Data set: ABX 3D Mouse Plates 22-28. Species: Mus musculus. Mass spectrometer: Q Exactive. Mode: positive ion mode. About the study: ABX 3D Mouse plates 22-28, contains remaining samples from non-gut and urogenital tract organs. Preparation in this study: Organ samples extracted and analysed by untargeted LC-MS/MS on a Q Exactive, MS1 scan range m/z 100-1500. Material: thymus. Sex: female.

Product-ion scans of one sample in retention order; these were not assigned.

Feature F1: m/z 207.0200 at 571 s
strong (>30%): 115.9640
medium (5-30%): 184.0015 165.9909 165.1129 133.9744

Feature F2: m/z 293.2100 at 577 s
strong (>30%): 293.2108
medium (5-30%): 247.9684 229.9584 115.9641

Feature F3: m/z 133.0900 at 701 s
strong (>30%): 123.9642 89.0598 89.0021 64.9276
medium (5-30%): 118.9675 117.9596 112.0182 98.0073 62.9295 59.9308
weak (<5%): 110.0601 68.0416 51.0057

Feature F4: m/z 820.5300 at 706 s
strong (>30%): 184.0734 167.9800 124.9374
medium (5-30%): 717.0391 637.4808 320.8838 264.0744 216.0946 185.9913 185.0761 158.9636 124.9996 86.0965 73.0922

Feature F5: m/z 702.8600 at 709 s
strong (>30%): 226.9514 184.0728 158.9640 90.9767
medium (5-30%): 700.1868 595.0131 430.9139 362.9240 339.2895 278.1779 275.1764

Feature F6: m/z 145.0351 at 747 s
strong (>30%): 122.0192 121.9661
medium (5-30%): 118.9674 103.9556 84.9598 62.9295
weak (<5%): 126.9551 104.0085 97.0076 72.9373 55.9349
